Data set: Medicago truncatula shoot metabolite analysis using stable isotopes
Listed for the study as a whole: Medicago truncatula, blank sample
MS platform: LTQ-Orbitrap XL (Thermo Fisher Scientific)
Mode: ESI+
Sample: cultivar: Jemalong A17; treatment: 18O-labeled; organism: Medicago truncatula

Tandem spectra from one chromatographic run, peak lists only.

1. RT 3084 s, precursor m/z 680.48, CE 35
663.50, 399 / 662.72, 999 / 661.46, 575 / 623.57, 305 / 389.18, 646 / 387.34, 174 / 373.34, 178 / 371.37, 356 / 333.30, 676 / 315.22, 322

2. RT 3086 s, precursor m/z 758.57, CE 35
741.23, 790 / 739.49, 559 / 699.95, 243 / 697.44, 296 / 600.53, 276 / 599.47, 454 / 520.52, 370 / 519.48, 999 / 480.44, 240 / 479.41, 422

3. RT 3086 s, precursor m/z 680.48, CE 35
663.53, 999 / 662.64, 703 / 661.74, 821 / 623.46, 639 / 619.89, 282 / 389.34, 761 / 387.25, 269 / 371.33, 588 / 333.36, 777 / 315.40, 350

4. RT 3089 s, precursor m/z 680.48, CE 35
663.44, 801 / 662.66, 688 / 661.66, 999 / 633.67, 185 / 623.61, 462 / 389.30, 516 / 387.40, 158 / 371.47, 219 / 333.33, 589 / 315.43, 471

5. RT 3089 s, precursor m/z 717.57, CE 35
699.77, 42 / 698.98, 124 / 657.65, 37 / 576.59, 34 / 575.48, 52 / 555.49, 999 / 554.45, 707 / 537.76, 69 / 461.24, 100 / 437.36, 29

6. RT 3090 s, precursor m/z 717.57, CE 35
699.49, 101 / 698.59, 42 / 657.74, 31 / 575.56, 69 / 556.06, 37 / 555.45, 999 / 554.45, 784 / 537.62, 41 / 536.54, 26 / 461.45, 114

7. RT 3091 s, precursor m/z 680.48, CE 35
663.48, 545 / 662.55, 999 / 661.53, 770 / 632.52, 194 / 623.44, 200 / 606.48, 205 / 389.41, 279 / 371.26, 236 / 333.45, 222 / 315.34, 274

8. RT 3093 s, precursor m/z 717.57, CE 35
699.48, 53 / 698.77, 60 / 657.06, 25 / 576.39, 21 / 575.56, 61 / 555.41, 999 / 554.44, 785 / 537.68, 75 / 536.57, 21 / 461.35, 97

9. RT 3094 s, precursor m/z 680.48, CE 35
663.39, 999 / 662.56, 720 / 661.67, 495 / 645.28, 216 / 644.26, 177 / 617.26, 280 / 428.58, 148 / 415.16, 169 / 393.44, 187 / 371.30, 308

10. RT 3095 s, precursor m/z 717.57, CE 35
699.48, 99 / 698.55, 49 / 659.47, 31 / 575.52, 57 / 574.54, 31 / 555.45, 822 / 554.48, 999 / 537.76, 30 / 536.54, 26 / 461.43, 62

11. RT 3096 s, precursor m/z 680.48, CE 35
663.41, 999 / 662.61, 881 / 661.54, 656 / 644.66, 356 / 634.09, 252 / 617.10, 212 / 479.58, 208 / 330.36, 258 / 329.29, 269 / 255.26, 219

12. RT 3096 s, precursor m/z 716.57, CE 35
699.58, 55 / 698.92, 144 / 697.80, 71 / 575.62, 145 / 574.55, 213 / 573.72, 56 / 554.57, 999 / 553.92, 131 / 536.53, 49 / 461.50, 37

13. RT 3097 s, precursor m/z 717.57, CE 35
699.50, 105 / 698.63, 39 / 657.58, 34 / 575.69, 60 / 555.46, 823 / 554.46, 999 / 537.61, 40 / 536.66, 39 / 461.38, 74 / 423.39, 32

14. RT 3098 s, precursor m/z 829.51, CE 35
731.57, 62 / 717.44, 22 / 691.47, 44 / 667.51, 20 / 552.49, 22 / 551.39, 451 / 520.43, 60 / 519.39, 999 / 333.31, 62

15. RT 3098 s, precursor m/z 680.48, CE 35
663.34, 429 / 662.56, 993 / 661.46, 999 / 635.50, 101 / 623.45, 159 / 617.52, 210 / 590.95, 104 / 433.38, 105 / 329.14, 109 / 311.24, 109

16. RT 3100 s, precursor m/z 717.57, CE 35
699.43, 117 / 698.59, 45 / 671.50, 23 / 575.53, 75 / 555.45, 664 / 554.47, 999 / 537.68, 49 / 536.56, 33 / 461.34, 48 / 423.36, 39

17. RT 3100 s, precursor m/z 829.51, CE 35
731.47, 59 / 717.53, 24 / 691.50, 23 / 667.63, 22 / 551.36, 366 / 520.41, 49 / 519.35, 999 / 453.28, 21 / 333.31, 67

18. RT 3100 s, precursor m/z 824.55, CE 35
806.56, 971 / 805.74, 817 / 779.10, 613 / 766.84, 457 / 739.63, 679 / 682.69, 854 / 681.29, 653 / 569.35, 999 / 519.20, 461 / 497.43, 456

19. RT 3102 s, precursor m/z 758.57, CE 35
741.51, 485 / 740.52, 684 / 739.60, 999 / 738.71, 872 / 723.32, 349 / 721.33, 425 / 699.78, 450 / 698.07, 389 / 599.51, 581 / 479.30, 356

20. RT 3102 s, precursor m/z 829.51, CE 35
731.51, 64 / 717.53, 29 / 691.46, 26 / 551.38, 383 / 520.46, 38 / 519.41, 999 / 453.40, 23 / 333.35, 73

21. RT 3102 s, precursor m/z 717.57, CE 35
699.49, 115 / 698.37, 42 / 657.65, 21 / 575.53, 56 / 555.50, 982 / 554.46, 999 / 537.55, 58 / 536.87, 29 / 461.29, 50 / 423.34, 36

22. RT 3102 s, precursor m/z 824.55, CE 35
806.93, 565 / 805.84, 659 / 780.68, 680 / 739.60, 731 / 683.42, 673 / 682.63, 952 / 681.57, 651 / 569.48, 586 / 519.45, 999 / 497.35, 497

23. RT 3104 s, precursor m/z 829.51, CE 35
771.34, 33 / 731.52, 52 / 552.33, 24 / 551.35, 445 / 520.35, 53 / 519.38, 999 / 453.40, 23 / 333.33, 68

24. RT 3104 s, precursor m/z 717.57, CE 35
699.46, 122 / 698.60, 58 / 631.58, 24 / 575.64, 39 / 574.79, 37 / 555.54, 978 / 554.43, 999 / 537.65, 57 / 461.23, 60 / 423.36, 30

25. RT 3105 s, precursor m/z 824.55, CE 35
806.68, 721 / 787.54, 411 / 779.48, 451 / 764.52, 548 / 739.71, 562 / 712.42, 390 / 682.67, 997 / 681.56, 685 / 569.25, 999 / 519.46, 692

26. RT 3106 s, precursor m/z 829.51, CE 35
771.57, 44 / 731.56, 43 / 667.57, 26 / 552.34, 126 / 551.36, 442 / 520.41, 243 / 519.38, 999 / 453.34, 25 / 333.37, 101

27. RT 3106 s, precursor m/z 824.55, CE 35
806.71, 345 / 805.72, 306 / 781.61, 297 / 780.47, 466 / 779.49, 309 / 682.77, 999 / 681.65, 614 / 569.41, 858 / 547.50, 459 / 519.54, 821

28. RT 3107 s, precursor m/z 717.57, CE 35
699.54, 132 / 698.52, 49 / 671.53, 23 / 659.53, 28 / 657.48, 36 / 575.49, 47 / 555.48, 912 / 554.44, 999 / 537.61, 51 / 461.32, 37

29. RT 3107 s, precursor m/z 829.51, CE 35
771.52, 34 / 731.54, 45 / 552.34, 124 / 551.34, 459 / 520.41, 252 / 519.37, 999 / 453.37, 22 / 333.33, 83

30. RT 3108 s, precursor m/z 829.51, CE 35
772.65, 22 / 771.49, 45 / 731.52, 54 / 667.53, 24 / 552.37, 138 / 551.38, 503 / 520.40, 259 / 519.44, 999 / 453.29, 35 / 333.25, 89

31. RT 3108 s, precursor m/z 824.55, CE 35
805.60, 370 / 780.68, 348 / 683.75, 566 / 682.64, 452 / 681.78, 247 / 569.41, 999 / 547.27, 261 / 533.49, 224 / 519.52, 643 / 497.46, 359

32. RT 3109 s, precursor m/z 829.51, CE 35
772.61, 28 / 771.53, 42 / 732.45, 34 / 731.55, 44 / 552.41, 207 / 551.42, 536 / 520.37, 419 / 519.40, 999 / 453.28, 28 / 333.26, 76

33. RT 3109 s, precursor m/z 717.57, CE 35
699.43, 127 / 698.53, 72 / 631.57, 30 / 575.41, 65 / 555.47, 999 / 554.43, 777 / 537.72, 83 / 536.52, 35 / 461.46, 52 / 437.14, 29

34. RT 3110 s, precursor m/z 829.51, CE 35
771.54, 41 / 731.57, 40 / 667.52, 27 / 552.32, 135 / 551.38, 498 / 520.43, 225 / 519.36, 999 / 493.41, 28 / 453.45, 33 / 333.30, 88

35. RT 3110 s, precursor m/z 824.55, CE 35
806.51, 326 / 805.63, 197 / 781.02, 153 / 778.98, 152 / 683.66, 200 / 682.52, 365 / 681.60, 157 / 569.35, 999 / 547.49, 307 / 519.61, 295

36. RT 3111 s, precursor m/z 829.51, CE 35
772.51, 30 / 771.52, 47 / 732.54, 21 / 731.54, 52 / 552.32, 152 / 551.38, 506 / 520.36, 262 / 519.37, 999 / 453.31, 23 / 333.30, 75

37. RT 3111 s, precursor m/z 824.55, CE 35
807.70, 74 / 779.61, 58 / 683.48, 169 / 569.31, 999 / 547.38, 372 / 519.37, 984 / 499.58, 60 / 498.37, 51 / 497.41, 270 / 351.43, 57

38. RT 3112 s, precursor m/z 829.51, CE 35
771.62, 54 / 731.49, 57 / 552.41, 157 / 551.45, 559 / 520.40, 231 / 519.39, 999 / 453.38, 21 / 333.37, 85

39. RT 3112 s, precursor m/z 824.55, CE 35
806.39, 196 / 805.43, 237 / 779.51, 207 / 765.18, 127 / 682.77, 270 / 681.75, 198 / 569.38, 999 / 547.41, 365 / 519.39, 391 / 497.41, 303

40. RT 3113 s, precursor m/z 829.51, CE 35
772.57, 30 / 771.47, 54 / 757.53, 24 / 731.51, 51 / 552.39, 190 / 551.36, 618 / 520.40, 273 / 519.41, 999 / 453.39, 27 / 333.40, 74

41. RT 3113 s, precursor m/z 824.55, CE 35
807.83, 99 / 807.10, 99 / 781.26, 71 / 683.77, 97 / 570.49, 63 / 569.38, 999 / 547.41, 586 / 519.36, 969 / 497.36, 251 / 351.31, 113

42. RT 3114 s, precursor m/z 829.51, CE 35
772.69, 35 / 771.49, 70 / 731.48, 30 / 552.45, 173 / 551.39, 715 / 521.40, 35 / 520.38, 257 / 519.40, 999 / 493.36, 49 / 333.39, 100

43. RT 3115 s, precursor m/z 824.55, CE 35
806.61, 365 / 805.77, 234 / 777.92, 235 / 764.58, 207 / 682.75, 290 / 681.57, 262 / 569.50, 999 / 547.37, 377 / 519.55, 840 / 497.51, 470

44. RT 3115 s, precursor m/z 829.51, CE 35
772.56, 29 / 771.52, 63 / 731.47, 51 / 552.44, 199 / 551.44, 820 / 520.40, 256 / 519.44, 999 / 493.43, 41 / 453.38, 34 / 333.31, 77

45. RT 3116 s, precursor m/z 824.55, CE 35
807.69, 69 / 765.65, 46 / 683.57, 54 / 570.38, 100 / 569.39, 851 / 547.39, 556 / 520.57, 48 / 519.43, 999 / 497.49, 211 / 351.47, 57

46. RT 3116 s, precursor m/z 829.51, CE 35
772.61, 33 / 771.60, 77 / 731.47, 54 / 552.39, 210 / 551.41, 999 / 520.38, 251 / 519.38, 919 / 493.43, 40 / 453.32, 38 / 333.33, 74

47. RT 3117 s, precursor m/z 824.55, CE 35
806.75, 282 / 805.84, 180 / 779.49, 139 / 682.62, 301 / 681.63, 199 / 663.26, 131 / 569.47, 999 / 547.41, 509 / 519.46, 439 / 497.37, 228

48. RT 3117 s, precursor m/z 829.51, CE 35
772.53, 30 / 771.51, 62 / 757.45, 29 / 731.48, 47 / 552.38, 308 / 551.40, 999 / 520.40, 252 / 519.39, 857 / 493.39, 46 / 333.33, 71

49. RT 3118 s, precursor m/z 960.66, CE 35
943.88, 251 / 942.70, 290 / 941.86, 467 / 898.68, 305 / 787.84, 253 / 683.46, 275 / 682.47, 333 / 681.34, 999 / 649.56, 292 / 601.80, 249

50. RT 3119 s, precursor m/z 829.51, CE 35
772.54, 36 / 771.50, 44 / 731.56, 42 / 552.39, 227 / 551.36, 999 / 520.41, 202 / 519.38, 675 / 493.40, 61 / 453.31, 42 / 333.32, 62

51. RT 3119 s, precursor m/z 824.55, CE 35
805.77, 224 / 779.70, 158 / 683.71, 130 / 682.58, 237 / 681.68, 161 / 569.43, 575 / 547.52, 341 / 519.43, 999 / 517.30, 115 / 497.68, 147

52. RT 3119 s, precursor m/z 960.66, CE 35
942.80, 999 / 941.90, 528 / 814.91, 480 / 682.48, 740 / 681.67, 652 / 653.83, 440 / 651.07, 522 / 649.52, 468 / 631.63, 595 / 601.65, 446

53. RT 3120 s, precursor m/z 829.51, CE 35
772.52, 30 / 771.53, 55 / 731.55, 49 / 552.41, 253 / 551.38, 999 / 520.45, 159 / 519.40, 627 / 493.41, 58 / 453.33, 40 / 333.31, 50

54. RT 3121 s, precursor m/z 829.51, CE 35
809.58, 24 / 771.56, 47 / 731.59, 42 / 552.41, 265 / 551.37, 999 / 520.43, 156 / 519.43, 629 / 493.35, 65 / 453.39, 38 / 333.29, 46

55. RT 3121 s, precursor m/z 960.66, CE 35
942.54, 672 / 941.68, 676 / 915.60, 530 / 902.13, 406 / 811.37, 343 / 797.61, 466 / 681.49, 999 / 665.49, 479 / 619.18, 767 / 335.36, 368

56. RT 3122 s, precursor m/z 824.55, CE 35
806.55, 187 / 805.67, 139 / 778.66, 131 / 700.73, 99 / 683.74, 191 / 682.75, 131 / 569.44, 313 / 547.53, 550 / 546.78, 214 / 519.49, 999

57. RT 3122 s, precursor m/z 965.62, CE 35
803.60, 75 / 688.51, 22 / 687.44, 390 / 682.52, 46 / 681.43, 999 / 525.51, 27 / 519.42, 62 / 405.28, 23

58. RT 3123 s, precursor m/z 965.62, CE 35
803.56, 80 / 688.39, 21 / 687.47, 389 / 682.50, 46 / 681.41, 999 / 525.48, 31 / 519.35, 78

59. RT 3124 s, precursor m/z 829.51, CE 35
771.52, 64 / 731.52, 62 / 552.38, 23 / 551.37, 999 / 520.50, 30 / 519.44, 563 / 493.42, 49 / 453.33, 50 / 333.39, 34

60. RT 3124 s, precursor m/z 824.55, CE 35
806.85, 212 / 781.54, 94 / 779.91, 150 / 683.51, 269 / 682.56, 174 / 681.63, 214 / 569.39, 345 / 547.34, 495 / 519.50, 999 / 497.46, 111

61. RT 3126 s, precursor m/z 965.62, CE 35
803.60, 87 / 687.49, 402 / 682.45, 52 / 681.37, 999 / 525.51, 30 / 519.39, 65 / 405.33, 22

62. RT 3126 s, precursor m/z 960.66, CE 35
944.38, 600 / 943.60, 752 / 915.31, 999 / 719.47, 444 / 691.49, 522 / 682.38, 463 / 681.41, 843 / 667.85, 686 / 666.54, 453 / 619.30, 499

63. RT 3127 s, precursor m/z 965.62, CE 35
804.66, 35 / 803.63, 69 / 688.45, 137 / 687.50, 403 / 682.42, 297 / 681.50, 999 / 525.51, 28 / 520.41, 20 / 519.43, 56 / 405.34, 23

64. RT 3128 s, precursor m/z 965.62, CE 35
803.59, 83 / 687.45, 393 / 682.47, 36 / 681.40, 999 / 525.44, 29 / 519.42, 65 / 405.28, 23

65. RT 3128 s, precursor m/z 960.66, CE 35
943.74, 672 / 942.75, 583 / 925.75, 583 / 916.71, 401 / 830.30, 593 / 695.74, 413 / 683.43, 999 / 682.72, 430 / 669.48, 606 / 667.68, 454

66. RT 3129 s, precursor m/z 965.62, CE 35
804.69, 35 / 803.62, 69 / 688.49, 116 / 687.47, 377 / 682.43, 288 / 681.47, 999 / 525.50, 27 / 519.46, 64 / 405.23, 24

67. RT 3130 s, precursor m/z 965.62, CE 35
803.59, 76 / 687.42, 380 / 682.41, 46 / 681.42, 999 / 525.51, 26 / 519.39, 60 / 405.31, 20

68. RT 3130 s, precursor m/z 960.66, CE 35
943.30, 686 / 926.20, 369 / 900.71, 371 / 870.52, 265 / 683.61, 628 / 682.87, 387 / 681.48, 500 / 670.70, 290 / 669.58, 999 / 668.25, 259

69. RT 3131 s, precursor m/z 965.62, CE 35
804.62, 37 / 803.62, 72 / 688.50, 125 / 687.48, 381 / 682.45, 317 / 681.47, 999 / 525.49, 28 / 519.43, 59 / 405.31, 22

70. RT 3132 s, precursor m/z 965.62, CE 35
803.69, 82 / 688.50, 21 / 687.49, 400 / 682.50, 38 / 681.46, 999 / 525.50, 36 / 519.40, 71

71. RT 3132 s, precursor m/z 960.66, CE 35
943.02, 532 / 797.50, 529 / 683.42, 999 / 682.46, 371 / 681.34, 423 / 675.54, 355 / 602.74, 330 / 601.57, 321 / 533.64, 324 / 459.75, 371

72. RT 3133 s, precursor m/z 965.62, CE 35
804.61, 32 / 803.59, 68 / 688.48, 116 / 687.49, 368 / 682.49, 304 / 681.50, 999 / 525.53, 26 / 519.46, 62 / 405.25, 21

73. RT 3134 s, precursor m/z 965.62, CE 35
803.63, 76 / 687.48, 370 / 682.44, 44 / 681.46, 999 / 525.51, 27 / 519.37, 61

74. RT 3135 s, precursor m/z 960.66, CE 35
943.76, 999 / 942.77, 634 / 833.47, 468 / 695.50, 561 / 683.58, 753 / 682.26, 619 / 681.45, 833 / 669.59, 554 / 667.99, 618 / 666.64, 723

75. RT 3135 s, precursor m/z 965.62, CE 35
804.65, 50 / 803.64, 73 / 688.49, 160 / 687.50, 379 / 682.47, 398 / 681.50, 999 / 525.51, 22 / 519.39, 68 / 405.20, 23

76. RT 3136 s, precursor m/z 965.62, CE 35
803.63, 81 / 688.56, 21 / 687.52, 390 / 682.49, 47 / 681.42, 999 / 525.50, 28 / 519.51, 60 / 405.26, 24

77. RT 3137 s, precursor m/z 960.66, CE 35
943.85, 932 / 943.11, 999 / 926.11, 479 / 917.58, 701 / 901.83, 567 / 745.60, 499 / 683.56, 715 / 682.37, 824 / 620.64, 739 / 601.70, 585

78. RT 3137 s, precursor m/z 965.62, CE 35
804.69, 33 / 803.64, 71 / 688.46, 114 / 687.48, 387 / 682.43, 291 / 681.45, 999 / 525.48, 26 / 519.41, 64

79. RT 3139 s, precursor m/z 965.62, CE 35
803.62, 91 / 687.46, 392 / 682.44, 46 / 681.41, 999 / 525.56, 25 / 519.40, 59 / 405.28, 22

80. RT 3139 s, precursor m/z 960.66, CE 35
942.64, 959 / 900.90, 613 / 887.45, 613 / 723.18, 501 / 691.66, 724 / 683.35, 992 / 682.45, 690 / 681.48, 999 / 667.66, 546 / 601.32, 485

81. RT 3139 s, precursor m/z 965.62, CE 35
804.65, 36 / 803.63, 63 / 688.47, 123 / 687.46, 362 / 682.43, 299 / 681.43, 999 / 525.48, 27 / 519.39, 59

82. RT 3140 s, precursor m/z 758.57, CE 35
740.46, 413 / 739.48, 999 / 699.80, 481 / 698.49, 236 / 697.74, 264 / 695.42, 371 / 628.54, 230 / 600.70, 363 / 599.91, 222 / 475.52, 209

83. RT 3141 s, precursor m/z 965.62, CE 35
803.63, 80 / 688.50, 24 / 687.43, 394 / 682.37, 36 / 681.45, 999 / 525.40, 23 / 519.41, 72

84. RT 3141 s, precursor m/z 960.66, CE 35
943.82, 999 / 942.66, 357 / 925.78, 427 / 915.73, 854 / 900.78, 492 / 887.36, 579 / 683.37, 436 / 681.42, 963 / 670.01, 387 / 666.59, 380

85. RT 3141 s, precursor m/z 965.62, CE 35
804.65, 33 / 803.67, 74 / 688.48, 110 / 687.50, 380 / 682.42, 298 / 681.46, 999 / 525.51, 24 / 519.48, 62 / 405.27, 22

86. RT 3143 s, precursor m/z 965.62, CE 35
803.62, 71 / 687.50, 375 / 682.51, 32 / 681.49, 999 / 525.49, 25 / 519.42, 66

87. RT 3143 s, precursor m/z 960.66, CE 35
943.67, 771 / 902.63, 405 / 901.77, 659 / 897.87, 451 / 682.50, 604 / 669.59, 799 / 666.44, 700 / 651.42, 434 / 650.45, 999 / 349.05, 392

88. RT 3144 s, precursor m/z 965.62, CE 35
804.63, 53 / 803.65, 69 / 688.48, 182 / 687.52, 381 / 682.44, 433 / 681.45, 999 / 525.43, 30 / 520.47, 22 / 519.37, 68 / 405.27, 21

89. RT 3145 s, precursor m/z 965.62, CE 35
803.56, 91 / 687.48, 404 / 682.37, 37 / 681.39, 999 / 525.39, 26 / 519.43, 59 / 405.31, 26

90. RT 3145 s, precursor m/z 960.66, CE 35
944.01, 999 / 938.54, 378 / 926.51, 638 / 898.20, 342 / 798.55, 458 / 788.09, 503 / 682.95, 740 / 681.74, 409 / 617.51, 332 / 527.86, 366

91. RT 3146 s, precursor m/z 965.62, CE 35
804.62, 37 / 803.62, 72 / 688.47, 117 / 687.45, 387 / 682.42, 299 / 681.45, 999 / 525.52, 28 / 519.45, 60

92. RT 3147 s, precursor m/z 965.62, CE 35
803.63, 74 / 687.50, 393 / 682.42, 42 / 681.44, 999 / 525.44, 28 / 519.37, 61 / 405.27, 21

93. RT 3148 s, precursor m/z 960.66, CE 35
943.86, 449 / 943.17, 999 / 903.58, 369 / 858.98, 406 / 682.52, 718 / 681.41, 659 / 678.12, 368 / 664.47, 365 / 650.03, 370 / 559.49, 514

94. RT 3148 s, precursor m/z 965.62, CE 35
804.57, 35 / 803.63, 63 / 688.47, 113 / 687.44, 372 / 682.41, 304 / 681.44, 999 / 525.50, 27 / 519.45, 61 / 405.26, 22

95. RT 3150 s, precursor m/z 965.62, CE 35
803.66, 88 / 687.50, 391 / 682.39, 48 / 681.45, 999 / 525.45, 27 / 519.43, 67 / 405.20, 20

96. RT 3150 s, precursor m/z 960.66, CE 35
943.21, 999 / 925.93, 553 / 900.92, 531 / 887.61, 543 / 743.90, 406 / 683.47, 665 / 682.56, 759 / 681.54, 812 / 668.53, 390 / 620.56, 792

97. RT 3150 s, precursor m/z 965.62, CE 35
804.67, 34 / 803.63, 76 / 688.46, 113 / 687.48, 406 / 682.42, 298 / 681.49, 999 / 525.46, 25 / 519.42, 53 / 405.38, 24

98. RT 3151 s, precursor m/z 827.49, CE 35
549.38, 452 / 520.46, 32 / 519.39, 999 / 331.33, 38

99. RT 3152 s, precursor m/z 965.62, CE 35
803.67, 72 / 687.45, 365 / 682.38, 42 / 681.45, 999 / 525.51, 24 / 519.44, 67

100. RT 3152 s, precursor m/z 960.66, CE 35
943.72, 652 / 942.87, 938 / 929.74, 533 / 915.50, 784 / 683.53, 958 / 682.58, 528 / 681.24, 999 / 651.65, 429 / 650.39, 423 / 337.44, 654
